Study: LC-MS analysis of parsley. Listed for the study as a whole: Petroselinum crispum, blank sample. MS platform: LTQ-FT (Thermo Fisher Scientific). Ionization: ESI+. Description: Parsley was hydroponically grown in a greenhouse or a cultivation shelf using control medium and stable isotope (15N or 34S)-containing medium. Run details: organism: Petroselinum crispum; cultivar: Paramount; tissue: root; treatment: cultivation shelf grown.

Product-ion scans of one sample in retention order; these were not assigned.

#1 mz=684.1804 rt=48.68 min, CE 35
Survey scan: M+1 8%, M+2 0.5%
strong (>30%): 301.1586 302.1345 303.1408 550.3616 551.1895
medium (5-30%): 286.1094 287.1077 288.1815 304.1350 465.1610 507.2779 549.2911 552.2077 597.1479
weak (<5%): 258.1281 259.1972 435.3326 463.1683 464.2460 506.2864 596.2189 598.0765

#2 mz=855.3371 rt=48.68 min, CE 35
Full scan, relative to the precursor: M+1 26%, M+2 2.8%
strong (>30%): 548.2698
medium (5-30%): 473.2913 504.3822 837.3916
weak (<5%): 428.3364 445.3105 677.5121 811.4924

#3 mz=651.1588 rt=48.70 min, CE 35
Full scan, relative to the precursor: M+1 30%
strong (>30%): 271.0992 519.1454
medium (5-30%): 565.1885
weak (<5%): 272.1534 403.2756 433.1551 475.1961 520.1516

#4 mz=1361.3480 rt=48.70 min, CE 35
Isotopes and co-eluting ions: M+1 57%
strong (>30%): 1330.6838

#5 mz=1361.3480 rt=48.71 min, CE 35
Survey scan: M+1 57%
strong (>30%): 681.2465
medium (5-30%): 1241.1315 1316.6938

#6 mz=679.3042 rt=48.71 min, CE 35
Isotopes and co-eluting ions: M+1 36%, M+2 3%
strong (>30%): 647.2934
medium (5-30%): 464.3443 490.2974 508.2234 522.2770 629.3080 643.3516
weak (<5%): 401.2052 482.3188 603.3356 611.3246 619.3797 661.3908

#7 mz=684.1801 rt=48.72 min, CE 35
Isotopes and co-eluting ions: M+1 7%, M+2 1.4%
strong (>30%): 301.0887 302.1248 303.1340 304.1967 551.2791 552.1747
medium (5-30%): 286.0922 287.1374 288.1573 549.1218 550.1901 597.2310 598.1917
weak (<5%): 259.2081 289.1701 464.1054 465.1979 466.2433 507.2202 508.2516 596.5378 666.2990

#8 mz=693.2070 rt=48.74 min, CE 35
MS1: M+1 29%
strong (>30%): 271.0681 433.0826
medium (5-30%): 531.2021
weak (<5%): 675.3505

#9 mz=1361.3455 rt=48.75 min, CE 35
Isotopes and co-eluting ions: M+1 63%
strong (>30%): 433.5132 583.1200 1229.1833

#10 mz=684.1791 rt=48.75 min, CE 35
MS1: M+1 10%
strong (>30%): 301.1425 302.1297 303.1435 304.2201 551.2161 552.2355
medium (5-30%): 286.1350 287.1709 288.2302 549.1758 550.2187 597.1891 598.3039
weak (<5%): 258.1091 435.3004 463.2777 464.3877 465.3054 466.1747 507.2066 508.3007 666.2800

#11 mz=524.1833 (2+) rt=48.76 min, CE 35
strong (>30%): 450.9509 459.9354
medium (5-30%): 308.1209 408.4050 487.0118 515.4589 740.2784
weak (<5%): 179.0487 386.2520 386.9307 395.4053 413.5337 422.4594 433.0607 441.9753 593.3599 741.3178 748.2772

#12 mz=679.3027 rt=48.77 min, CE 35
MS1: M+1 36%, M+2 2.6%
strong (>30%): 647.3150
medium (5-30%): 464.3501 490.2349 508.1832 522.2305 611.3763 629.4131 643.3055
weak (<5%): 401.1713 514.3255 603.2968 619.3754 661.3593

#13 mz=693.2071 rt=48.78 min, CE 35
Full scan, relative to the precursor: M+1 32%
strong (>30%): 271.0939 433.0817
medium (5-30%): 531.2263

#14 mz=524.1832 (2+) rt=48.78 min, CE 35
strong (>30%): 450.9132 459.8897
medium (5-30%): 308.2089 408.3512 486.8943 515.2388 740.2556
weak (<5%): 179.0052 386.3880 395.3349 413.3904 422.4043 432.9659 441.5760 515.8837 593.2444 741.3926 748.2742

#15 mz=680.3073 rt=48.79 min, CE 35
strong (>30%): 522.2206 647.2801 648.3326
medium (5-30%): 464.2609 465.3513 490.2671 491.3027 508.1301 523.2552 629.2384 630.2677 643.3680 644.3768
weak (<5%): 401.2535 402.2881 509.2062 603.2654 604.3958 611.4355 612.3529 661.4265

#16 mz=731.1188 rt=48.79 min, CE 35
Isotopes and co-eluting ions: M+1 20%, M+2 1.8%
strong (>30%): 234.2134 507.3963 651.1077 712.4699 713.4175
medium (5-30%): 353.3875 392.2319 452.0316 481.9651 511.2330 519.2915 524.8610 566.2224 567.1534 570.3110 602.0629 616.8455 638.7458 649.0425 699.7632
weak (<5%): 477.6674 601.4109

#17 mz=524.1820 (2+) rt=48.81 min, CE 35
strong (>30%): 450.9408 459.9003
medium (5-30%): 308.1534 408.3472 441.9626 486.9290 515.4326 740.2796
weak (<5%): 179.0493 386.4703 395.3194 413.5505 422.4658 593.3120 741.2531 748.2830

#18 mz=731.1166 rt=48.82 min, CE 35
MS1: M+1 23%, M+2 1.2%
strong (>30%): 507.3531 651.2723 712.4924
medium (5-30%): 234.2013 265.1639 271.1422 286.3382 303.2071 313.3859 461.3085 489.4047 519.2330 566.2742 583.3909 599.5956 611.2300 669.9302 697.9872 713.3336 722.0873
weak (<5%): 278.3484 503.4287

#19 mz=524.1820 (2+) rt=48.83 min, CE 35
strong (>30%): 451.0438 460.0104
medium (5-30%): 308.1604 408.5217 451.8069 460.7902 486.7315 487.5229 515.4739 740.2665
weak (<5%): 179.0871 386.8860 395.4487 422.5071 441.9738 516.2512 741.3259 742.2798

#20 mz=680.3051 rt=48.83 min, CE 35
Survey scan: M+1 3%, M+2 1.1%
strong (>30%): 522.2126 647.2971 648.2966
medium (5-30%): 464.3268 465.3501 490.1797 491.3417 508.0865 523.3188 611.3068 629.3082 630.3665 643.2823
weak (<5%): 401.2130 509.1722 603.2702 604.3301 612.4328 619.4136 644.3165 661.2026 662.3554

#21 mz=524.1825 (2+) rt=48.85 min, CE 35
strong (>30%): 450.7822 459.7700
medium (5-30%): 308.1874 408.2446 441.7485 486.7897 515.1910 740.3320
weak (<5%): 179.0398 386.2712 395.2097 422.2784 515.7961 593.2609 722.3873 742.3058 748.2158 771.2930

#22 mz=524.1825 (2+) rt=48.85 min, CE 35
strong (>30%): 451.0571 460.0992
medium (5-30%): 308.2194 408.4601 451.8629 486.7628 487.3697 515.4960 740.2652
weak (<5%): 179.0724 395.5145 422.5419 442.0264 594.3677 741.2308 742.2429

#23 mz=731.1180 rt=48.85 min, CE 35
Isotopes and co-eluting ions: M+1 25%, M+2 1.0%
strong (>30%): 303.1928 507.4102 651.2319
medium (5-30%): 234.2564 461.1974 482.2215 584.2852 601.3552 662.8005 666.9677 670.3610 695.5584 707.1718 712.3902 713.5044 719.9377
weak (<5%): 363.4241 519.3739 555.1924 599.2352 676.6499 680.9739

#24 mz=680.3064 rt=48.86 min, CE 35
strong (>30%): 522.2305 647.2869 648.3592
medium (5-30%): 401.2430 464.2668 490.2869 508.1691 523.2853 629.3050 630.4350 643.2485
weak (<5%): 465.3433 491.3372 509.2100 603.3329 611.3288 612.3951 619.3224 644.3563 661.3374

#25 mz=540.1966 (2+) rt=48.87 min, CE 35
strong (>30%): 466.8264 475.7101 522.3229 531.1430
medium (5-30%): 308.1270 424.3157 438.3932 448.8156 450.6927 457.7222 459.7090 476.3622 502.8947 515.2435 521.3118 524.3373 531.8111 772.3172 790.3688
weak (<5%): 406.5709 460.3099 513.2644

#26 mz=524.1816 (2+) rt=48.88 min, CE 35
strong (>30%): 450.8064 459.7618
medium (5-30%): 308.1862 408.1728 441.6867 486.7262 515.1661 740.3232
weak (<5%): 179.0304 386.4301 395.2700 422.2609 487.4059 515.8514 593.2418 722.2966 748.3519 771.2549

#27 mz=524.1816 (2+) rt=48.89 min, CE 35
strong (>30%): 451.0905 460.0320
medium (5-30%): 308.1780 408.5120 442.0801 451.8754 460.8076 486.7573 487.3871 515.9312 740.2363 741.2812
weak (<5%): 179.0562 395.4764 422.9323 515.2468 594.2039 742.2042

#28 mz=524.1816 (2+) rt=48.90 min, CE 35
strong (>30%): 451.4727 460.2069 460.8376
medium (5-30%): 308.1536 408.5527 409.3940 422.9875 452.3978 487.2175 487.9499 516.0475 741.2557 742.2715
weak (<5%): 179.0645 309.1948 395.6687 396.4677 442.0648 442.7557 516.9193 595.3251 740.2509

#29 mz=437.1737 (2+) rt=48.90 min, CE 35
strong (>30%): 362.9774 371.7596 372.4051 398.9472
medium (5-30%): 320.2924 363.7413 404.7776 427.4817 428.2793 742.3115
weak (<5%): 129.9830 282.9127 298.8516 308.1032 334.3174 357.2572 391.1482 399.8199 418.3277 564.3559 613.2790 743.3811

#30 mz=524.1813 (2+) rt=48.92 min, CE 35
strong (>30%): 450.7762 459.7900
medium (5-30%): 308.0872 408.2599 441.8190 486.7565 515.3246 593.2887 740.2504
weak (<5%): 179.0648 386.4651 395.2986 399.2442 422.3470 611.2425 722.1797 742.3864 748.2076 771.3233

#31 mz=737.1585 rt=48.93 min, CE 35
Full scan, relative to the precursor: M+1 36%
strong (>30%): 271.0835 519.1558
medium (5-30%): 651.1452
weak (<5%): 433.0951 475.2896 489.2379 719.1287

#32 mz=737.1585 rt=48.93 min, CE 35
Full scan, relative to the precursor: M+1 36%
strong (>30%): 271.1159 519.1550
medium (5-30%): 272.1873 520.1882 651.1442
weak (<5%): 433.1808 475.2119 489.1562 652.1036 693.1190 719.1243

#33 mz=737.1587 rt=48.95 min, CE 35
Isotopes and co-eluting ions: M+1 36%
strong (>30%): 271.1252 519.2375
medium (5-30%): 651.1609
weak (<5%): 433.2270 475.2352 489.1351 719.2173

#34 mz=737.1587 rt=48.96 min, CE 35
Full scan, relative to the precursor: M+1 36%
strong (>30%): 271.1325 519.1520
medium (5-30%): 272.0974 489.2080 520.1946 651.1154
weak (<5%): 433.1408 475.1839 693.1578 719.1518

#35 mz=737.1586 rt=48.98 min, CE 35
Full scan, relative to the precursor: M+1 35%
strong (>30%): 271.0980 519.1558
medium (5-30%): 272.1127 489.1821 520.2363 651.1833
weak (<5%): 433.1498 475.2708 693.1595 719.1462

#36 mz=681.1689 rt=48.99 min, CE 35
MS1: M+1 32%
strong (>30%): 301.1357 549.1789
medium (5-30%): 286.1424
weak (<5%): 258.1348 302.2531 433.2567 463.1456 505.2057 550.2127 595.1102

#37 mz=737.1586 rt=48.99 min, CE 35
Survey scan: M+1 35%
strong (>30%): 271.0860 272.0564 519.2284 520.1943
medium (5-30%): 273.1792 434.1513 490.1959 521.1384 652.1640 653.2136
weak (<5%): 433.1535 476.2549 489.1913 524.6199 651.1559 694.2634 720.1372 721.2394

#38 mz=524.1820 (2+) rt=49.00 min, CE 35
strong (>30%): 451.4958 460.2072 460.8253
medium (5-30%): 308.1295 395.9853 408.6437 409.3774 442.9653 452.3005 487.2503 487.9213 516.0453 740.2891 741.3022 742.3259
weak (<5%): 179.0244 309.1707 310.2496 423.0105 442.1926 516.7495 594.2188

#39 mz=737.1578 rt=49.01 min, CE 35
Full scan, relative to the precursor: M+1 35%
strong (>30%): 271.1359 272.0891 519.1702 520.1868
medium (5-30%): 273.1317 490.2637 521.1829 651.3361 652.1437 720.1216
weak (<5%): 433.1724 434.1215 476.2139 489.1622 653.2425 694.1682

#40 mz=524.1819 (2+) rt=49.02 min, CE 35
strong (>30%): 451.8566 460.6410
medium (5-30%): 308.1284 409.3475 442.6720 451.0953 461.3168 487.7875 516.4398 742.2418
weak (<5%): 178.9997 309.1483 310.1268 387.0071 396.4072 423.3017 740.2825 741.2477

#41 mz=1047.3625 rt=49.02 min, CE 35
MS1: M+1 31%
strong (>30%): 771.2780 900.2758 918.4471 1029.4645
medium (5-30%): 593.2851 789.3206 917.8458
weak (<5%): 575.2745 722.3127 740.3587 825.3562 843.3744 882.4028 972.5322 1011.3489

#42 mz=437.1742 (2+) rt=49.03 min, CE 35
strong (>30%): 371.8567 398.9231
medium (5-30%): 362.9178 372.7904 427.4521
weak (<5%): 259.2859 308.2201 320.1072 334.3693 363.7231 389.6064 399.7654 428.3922

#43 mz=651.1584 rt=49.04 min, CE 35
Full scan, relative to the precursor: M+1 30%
strong (>30%): 271.1005 519.1565
medium (5-30%): 433.1276 565.1738
weak (<5%): 475.1641

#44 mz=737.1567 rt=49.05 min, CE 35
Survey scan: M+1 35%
strong (>30%): 271.0919 272.0980 519.1488 520.1208
medium (5-30%): 273.1627 490.2760 521.1622 651.5872 652.2396 653.1943 694.1579 720.1500
weak (<5%): 433.1815 434.1789 475.0934 476.1554 489.2749

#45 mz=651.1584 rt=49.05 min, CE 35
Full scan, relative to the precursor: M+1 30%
strong (>30%): 271.1220 519.1509
medium (5-30%): 272.1220 520.1053 565.1251
weak (<5%): 403.3156 433.1508 475.1964

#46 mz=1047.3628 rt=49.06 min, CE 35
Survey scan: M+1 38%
strong (>30%): 593.3398 771.3043 900.3583 918.3278 1029.3848
medium (5-30%): 789.3292
weak (<5%): 575.2690 722.4423 740.3308 825.2285 843.4109 882.2297 972.4110

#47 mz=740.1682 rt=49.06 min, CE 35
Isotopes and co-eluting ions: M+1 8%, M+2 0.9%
strong (>30%): 271.0904 272.0849 273.1059 520.1426 521.1510
medium (5-30%): 491.3282 519.1450 522.2398 652.1965 653.1360 654.1458 721.1505
weak (<5%): 274.1880 433.0585 434.1828 435.2595 476.2527 477.2567 489.1320 490.2493 695.1866 722.2374

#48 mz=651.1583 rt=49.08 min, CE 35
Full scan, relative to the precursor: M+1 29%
strong (>30%): 271.1162 519.1279
medium (5-30%): 433.1421 565.2219
weak (<5%): 403.2712 475.2510

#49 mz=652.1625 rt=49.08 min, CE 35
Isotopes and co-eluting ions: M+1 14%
strong (>30%): 271.1374 519.1486
medium (5-30%): 272.1150 520.1148 565.1161
weak (<5%): 403.1740 433.1107 475.1900

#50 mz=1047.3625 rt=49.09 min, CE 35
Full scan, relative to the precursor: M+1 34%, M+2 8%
strong (>30%): 593.2714 771.2861 900.2639 918.3749 1029.4626
medium (5-30%): 789.3016
weak (<5%): 575.2759 740.3282 825.3881 843.4495 882.4001 972.3772

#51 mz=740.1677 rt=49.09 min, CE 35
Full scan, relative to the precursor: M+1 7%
strong (>30%): 271.1274 272.1304 273.1825 520.3349 521.1698
medium (5-30%): 491.2121 519.2532 652.3328 653.1815 695.1414 721.1196
weak (<5%): 433.1608 434.1127 435.1584 476.2741 477.3058 489.1431 490.1666 522.2435 651.2474 654.2639

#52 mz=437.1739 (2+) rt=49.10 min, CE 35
strong (>30%): 371.8475 398.9499
medium (5-30%): 320.2301 362.9750 363.7411 372.8335 419.4117 427.5648 428.2333
weak (<5%): 130.0072 259.0032 283.7186 334.5998 390.6514 392.7343 399.7781 404.6552 420.4164 429.2487 564.3856 742.7699

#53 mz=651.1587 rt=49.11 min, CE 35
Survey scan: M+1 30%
strong (>30%): 271.1125 519.1852
medium (5-30%): 272.2271 520.2204 565.1426
weak (<5%): 403.2202 433.1354 475.2209

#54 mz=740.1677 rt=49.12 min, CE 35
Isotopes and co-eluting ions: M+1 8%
strong (>30%): 271.1392 272.0681 273.0853 520.1757 521.1495
medium (5-30%): 491.2599 519.1722 522.1844 652.3088 653.1674 695.1825 721.1667
weak (<5%): 433.1404 434.2148 435.2468 476.2050 477.2055 489.1418 490.1608 651.1516 654.1862

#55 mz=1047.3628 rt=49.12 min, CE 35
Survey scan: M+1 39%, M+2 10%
strong (>30%): 771.1816 900.2826 901.3939 918.2888 919.3923 1029.3833
medium (5-30%): 593.2625 594.3302 772.3415 789.3284 790.2588 1030.4216
weak (<5%): 575.1222 611.3275 740.2282 825.3849 882.2174 883.3827 972.3938 1011.3461

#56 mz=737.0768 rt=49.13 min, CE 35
strong (>30%): 271.0869 519.1564
medium (5-30%): 489.2625 651.2344
weak (<5%): 433.1917 475.1712 693.2559 719.2271

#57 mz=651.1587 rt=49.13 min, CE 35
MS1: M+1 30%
strong (>30%): 271.0875 272.0471 520.1682 521.1123
medium (5-30%): 273.0935 519.2114 566.1247
weak (<5%): 433.3870 434.2294 435.1277 475.7060 476.4481 477.3467 567.3327 608.2874 635.3515

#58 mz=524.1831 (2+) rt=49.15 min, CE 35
strong (>30%): 450.8490 459.9061
medium (5-30%): 308.1534 408.4005 441.6938 486.9302 515.4283 740.2210
weak (<5%): 179.0421 386.4525 395.4313 399.3718 422.3578 442.4747 593.2994 741.2629 748.1811

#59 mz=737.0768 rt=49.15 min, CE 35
strong (>30%): 271.0787 519.1537
medium (5-30%): 651.1519
weak (<5%): 433.0963 475.1784 489.1686 693.2310 719.2023

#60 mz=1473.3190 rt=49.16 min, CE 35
strong (>30%): 435.0938 786.5090 791.1802 988.4720 1252.9814 1339.7407 1454.2377

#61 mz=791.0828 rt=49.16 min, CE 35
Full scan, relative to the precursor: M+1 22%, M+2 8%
strong (>30%): 573.1663 669.0792 704.0374 705.0833 773.0430
medium (5-30%): 384.1534 416.7677 438.1475 439.1338 450.2131 486.1987 487.1948 553.8100 554.9698 572.4809 661.0657 667.8201 687.1376 729.0020 747.1118 772.0033
weak (<5%): 469.0654

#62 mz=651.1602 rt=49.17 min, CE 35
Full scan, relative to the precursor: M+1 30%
strong (>30%): 271.1050 272.1016 520.1986 521.2153
medium (5-30%): 273.1180 434.1951 476.2770 519.3600 566.1614
weak (<5%): 404.2971 502.1951 567.2510 608.3683 635.3011

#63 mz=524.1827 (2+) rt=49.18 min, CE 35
strong (>30%): 450.9575 459.8922
medium (5-30%): 308.1556 441.9386 486.9075 515.2693 515.9039 740.2853
weak (<5%): 179.0183 395.3663 399.4080 408.1300 408.7789 422.1790 593.2734 722.2766 741.2533 771.2287
